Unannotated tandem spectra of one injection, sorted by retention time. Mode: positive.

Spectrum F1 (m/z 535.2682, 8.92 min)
225.026   52, 282.265   61, 284.995   62, 299.048   61, 355.060   80,
447.215   54, 507.275   101, 508.273   54, 533.252   52, 535.268   1000

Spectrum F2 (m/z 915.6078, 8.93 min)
551.266   209, 552.270   110, 639.284   117, 781.193   372, 782.189   188,
783.191   126, 784.190   81, 912.214   109, 913.217   83, 915.607   1000

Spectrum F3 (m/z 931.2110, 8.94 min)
223.046   44, 299.052   33, 301.048   26, 355.059   55, 356.059   43,
357.060   41, 371.097   24, 430.085   37, 431.085   29, 931.211   1000

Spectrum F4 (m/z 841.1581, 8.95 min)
299.048   43, 355.061   60, 356.059   44, 611.462   41, 612.472   36,
781.188   186, 782.194   156, 783.191   108, 784.187   52, 841.160   1000

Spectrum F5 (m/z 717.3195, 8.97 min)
109.035   192, 135.054   317, 211.093   383, 229.104   382, 293.102   214,
371.136   188, 575.367   259, 635.392   196, 715.318   1000, 717.317   812

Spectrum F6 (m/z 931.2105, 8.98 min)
223.044   26, 299.050   37, 300.052   24, 355.060   130, 356.061   67,
357.057   67, 371.089   24, 373.089   26, 429.085   34, 931.210   1000

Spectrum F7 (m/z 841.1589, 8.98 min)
357.057   78, 418.990   83, 611.465   260, 612.467   148, 671.397   71,
781.191   388, 782.196   260, 783.188   221, 784.184   89, 841.159   1000

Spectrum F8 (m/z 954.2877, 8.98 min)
299.050   339, 355.060   845, 356.063   349, 429.081   476, 430.081   309,
431.079   377, 783.190   465, 784.194   415, 951.185   1000, 952.186   620

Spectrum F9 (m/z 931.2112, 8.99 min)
223.045   43, 299.050   28, 355.061   82, 356.062   64, 357.058   49,
359.019   25, 429.082   21, 430.082   26, 431.081   24, 931.211   1000

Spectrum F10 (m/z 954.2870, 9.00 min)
355.063   1000, 356.061   542, 357.058   431, 429.083   410, 430.084   338,
783.187   301, 784.198   302, 950.182   272, 951.191   859, 952.186   562

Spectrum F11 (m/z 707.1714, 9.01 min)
223.048   49, 225.027   50, 299.049   62, 355.058   105, 356.060   69,
357.054   101, 361.018   80, 640.401   72, 650.441   62, 707.170   1000

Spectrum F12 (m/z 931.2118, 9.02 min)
299.050   28, 355.061   90, 356.061   69, 357.058   55, 359.018   37,
360.021   28, 429.081   32, 430.086   29, 431.084   46, 931.211   1000

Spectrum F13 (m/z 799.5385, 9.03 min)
313.263   17, 467.099   11, 497.306   169, 498.311   55, 541.124   17,
543.293   60, 544.295   15, 796.208   91, 797.204   85, 799.537   1000

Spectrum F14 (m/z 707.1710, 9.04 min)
223.044   116, 284.996   75, 299.049   88, 301.044   59, 355.062   112,
356.063   98, 357.060   186, 361.016   56, 705.522   87, 707.171   1000

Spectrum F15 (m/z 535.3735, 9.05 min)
107.019   195, 119.056   113, 121.036   194, 123.052   530, 137.070   162,
149.034   252, 165.067   263, 231.122   154, 282.265   122, 535.373   1000

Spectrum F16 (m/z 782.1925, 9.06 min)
223.047   54, 299.052   57, 300.047   61, 355.063   75, 356.061   98,
357.058   134, 358.058   76, 359.018   47, 360.021   50, 782.191   1000

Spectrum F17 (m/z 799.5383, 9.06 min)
355.060   58, 497.308   46, 543.290   43, 796.209   778, 797.206   1000,
799.539   368

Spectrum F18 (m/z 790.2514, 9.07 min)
223.044   330, 299.051   441, 313.065   243, 355.060   1000, 356.062   302,
359.019   367, 369.076   621, 370.077   278, 371.084   330, 385.108   244

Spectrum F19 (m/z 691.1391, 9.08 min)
223.045   50, 225.037   34, 299.049   60, 300.051   31, 301.048   42,
355.061   52, 356.060   36, 357.058   55, 609.496   43, 691.139   1000

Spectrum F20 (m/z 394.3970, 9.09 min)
100.043   14, 130.132   150, 156.113   19, 198.165   39, 212.180   37,
226.202   26, 254.231   19, 268.248   15, 338.333   21, 394.397   1000

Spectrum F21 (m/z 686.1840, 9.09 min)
223.045   713, 225.026   362, 281.037   298, 284.996   247, 299.049   893,
355.060   1000, 356.061   385, 357.058   213, 359.020   208, 429.083   240

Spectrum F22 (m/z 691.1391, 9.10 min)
223.046   50, 224.045   21, 225.040   31, 299.049   46, 300.049   30,
301.046   39, 355.060   40, 356.062   34, 357.058   59, 691.139   1000

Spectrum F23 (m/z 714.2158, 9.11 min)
223.044   212, 237.063   648, 281.037   161, 284.996   214, 299.049   386,
355.060   1000, 356.062   324, 359.018   476, 371.091   297, 429.083   304

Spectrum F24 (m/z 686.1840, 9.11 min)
223.045   786, 225.026   346, 281.038   288, 284.996   245, 299.049   881,
300.050   255, 355.060   1000, 356.061   346, 359.019   201, 429.082   221

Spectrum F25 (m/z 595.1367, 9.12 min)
73.010   323, 147.040   452, 149.019   1000, 150.021   161, 167.032   913,
299.049   178, 310.299   215, 400.977   316, 418.989   361, 419.989   156

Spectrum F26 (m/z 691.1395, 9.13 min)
223.046   50, 224.046   30, 225.035   32, 299.050   61, 301.048   36,
355.059   39, 356.062   27, 357.058   59, 609.497   94, 691.139   1000

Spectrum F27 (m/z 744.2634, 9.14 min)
167.033   376, 225.023   321, 237.063   873, 238.064   431, 239.075   418,
281.038   406, 299.049   1000, 300.051   336, 355.061   537, 359.021   729

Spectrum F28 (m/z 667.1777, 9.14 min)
167.032   213, 225.025   259, 239.078   257, 284.996   214, 299.049   196,
341.007   382, 355.061   389, 359.019   1000, 360.020   346, 429.083   305

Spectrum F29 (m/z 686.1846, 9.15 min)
223.045   491, 225.026   389, 284.997   417, 299.050   621, 355.061   1000,
356.061   384, 357.059   290, 359.019   764, 429.084   387, 609.495   374

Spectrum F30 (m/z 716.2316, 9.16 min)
237.062   867, 284.996   271, 299.049   386, 341.008   208, 355.061   1000,
356.061   368, 357.059   202, 359.019   503, 371.092   230, 429.082   309

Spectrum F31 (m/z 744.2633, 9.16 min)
149.019   187, 163.036   213, 181.049   240, 237.062   1000, 238.064   501,
239.072   236, 299.048   600, 300.049   203, 355.060   470, 359.018   363

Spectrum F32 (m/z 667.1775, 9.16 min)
149.020   202, 167.032   206, 225.025   280, 239.078   257, 284.996   195,
341.008   401, 355.060   296, 359.019   1000, 360.020   338, 429.082   241

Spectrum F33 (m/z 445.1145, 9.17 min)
73.010   284, 147.040   352, 149.020   845, 167.032   727, 225.026   792,
324.975   265, 341.008   518, 342.987   240, 359.019   1000, 360.020   461

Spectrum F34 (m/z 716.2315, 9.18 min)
223.046   224, 237.062   911, 284.996   319, 299.049   418, 355.061   1000,
356.061   363, 357.058   207, 359.019   548, 371.092   206, 429.082   291

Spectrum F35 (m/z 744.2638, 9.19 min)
167.032   328, 237.061   485, 239.077   352, 281.038   371, 299.048   1000,
300.051   324, 301.047   268, 355.058   365, 359.017   406, 360.017   230

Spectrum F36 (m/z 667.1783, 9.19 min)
149.020   244, 225.025   380, 239.079   288, 284.996   233, 299.049   220,
341.008   436, 355.059   316, 359.019   1000, 360.019   344, 361.017   205

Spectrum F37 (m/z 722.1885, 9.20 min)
237.063   309, 238.063   242, 239.062   319, 355.059   183, 356.060   233,
357.060   316, 358.059   259, 361.017   185, 719.543   159, 722.188   1000

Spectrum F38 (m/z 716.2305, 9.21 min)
223.046   186, 237.063   849, 284.996   254, 299.049   387, 355.060   1000,
356.061   363, 357.058   188, 359.019   526, 371.093   248, 429.083   300

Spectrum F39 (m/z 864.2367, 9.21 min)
313.261   44, 355.060   62, 399.242   124, 579.280   48, 637.482   1000,
638.484   339, 639.485   94

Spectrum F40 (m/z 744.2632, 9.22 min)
149.019   280, 167.031   271, 221.064   263, 225.024   286, 239.079   296,
299.049   1000, 341.007   298, 344.968   226, 359.017   416, 415.028   262

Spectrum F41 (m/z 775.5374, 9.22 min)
223.045   322, 284.995   248, 299.048   553, 355.060   1000, 356.061   365,
357.058   202, 359.020   500, 371.092   384, 429.083   244, 775.540   974

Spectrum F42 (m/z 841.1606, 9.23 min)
149.021   43, 167.031   41, 299.051   49, 313.261   43, 355.061   83,
356.059   66, 357.061   70, 418.985   43, 839.493   52, 841.160   1000

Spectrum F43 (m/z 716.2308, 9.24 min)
223.046   225, 237.063   792, 284.995   279, 299.049   373, 341.008   184,
355.060   1000, 356.061   306, 359.019   450, 371.092   230, 429.083   250

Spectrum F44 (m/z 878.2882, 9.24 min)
299.049   246, 355.061   596, 357.058   226, 359.022   255, 359.042   237,
433.072   321, 467.096   365, 541.119   1000, 542.119   440, 543.119   316

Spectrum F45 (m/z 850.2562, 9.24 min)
223.046   189, 284.996   139, 299.049   301, 355.061   1000, 356.061   349,
357.059   188, 359.019   280, 371.092   370, 372.094   145, 429.083   239

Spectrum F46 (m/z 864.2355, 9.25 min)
353.258   53, 355.060   102, 399.244   131, 579.281   53, 637.481   1000,
638.484   426, 639.489   105, 860.206   55, 861.210   135, 862.205   65

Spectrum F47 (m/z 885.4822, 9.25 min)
223.047   34, 239.077   29, 357.060   34, 359.015   28, 544.119   35,
583.250   125, 584.256   24, 629.234   54, 883.667   44, 885.484   1000

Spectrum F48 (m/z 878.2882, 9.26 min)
299.050   384, 355.060   1000, 356.061   395, 357.058   240, 359.045   259,
433.070   278, 467.098   322, 541.119   963, 542.119   476, 543.116   308

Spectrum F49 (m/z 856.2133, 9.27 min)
223.046   68, 299.050   80, 355.061   226, 356.061   189, 357.059   254,
358.059   108, 359.020   70, 361.018   77, 373.090   82, 856.212   1000

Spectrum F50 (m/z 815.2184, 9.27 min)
221.066   195, 239.078   390, 281.037   219, 284.996   214, 299.049   551,
355.061   1000, 356.061   362, 357.059   193, 359.019   235, 415.030   171

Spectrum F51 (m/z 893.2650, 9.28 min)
223.045   141, 239.078   130, 284.996   123, 299.049   320, 355.060   1000,
356.061   356, 357.059   207, 359.019   288, 371.093   250, 429.082   254

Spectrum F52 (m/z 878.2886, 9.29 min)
239.078   299, 299.050   452, 355.061   1000, 356.062   452, 357.058   312,
359.021   301, 359.042   223, 467.098   267, 541.119   675, 542.121   300

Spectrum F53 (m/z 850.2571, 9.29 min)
223.046   198, 284.996   144, 299.050   293, 355.061   1000, 356.062   343,
357.059   187, 359.020   279, 371.093   346, 372.093   126, 429.083   237

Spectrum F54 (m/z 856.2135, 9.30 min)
223.046   65, 299.051   84, 355.061   203, 356.062   183, 357.059   231,
358.059   101, 359.020   66, 361.017   66, 373.090   78, 856.213   1000

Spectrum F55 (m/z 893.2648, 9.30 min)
223.046   144, 239.078   139, 284.996   119, 299.049   316, 355.061   1000,
356.061   344, 357.059   193, 359.019   274, 371.092   223, 429.083   226

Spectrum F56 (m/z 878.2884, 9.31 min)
239.078   283, 299.050   450, 355.060   1000, 356.061   441, 357.058   275,
359.022   312, 467.098   241, 541.119   684, 542.120   314, 543.116   256

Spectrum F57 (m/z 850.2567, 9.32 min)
223.046   200, 284.997   149, 299.050   295, 355.061   1000, 356.061   332,
357.059   194, 359.020   277, 371.093   346, 372.093   127, 429.083   232

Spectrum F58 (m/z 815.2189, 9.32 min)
149.020   197, 221.066   214, 239.078   389, 281.038   234, 284.996   257,
299.049   595, 355.061   1000, 356.061   356, 357.059   191, 359.019   247

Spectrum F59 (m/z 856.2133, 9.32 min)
299.050   87, 301.048   76, 355.061   233, 356.061   198, 357.059   268,
358.059   114, 359.020   78, 361.017   80, 373.090   78, 856.213   1000

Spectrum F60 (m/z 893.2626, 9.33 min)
223.046   156, 239.079   157, 284.995   130, 299.050   358, 355.061   1000,
356.061   350, 357.060   226, 359.020   324, 371.092   242, 429.083   233

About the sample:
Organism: Rivulariaceae (cyanobacteria)
MS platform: maXis
This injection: method: C18 reversed phase LC-MS/MS, maXis Q-TOF, ESI
Title: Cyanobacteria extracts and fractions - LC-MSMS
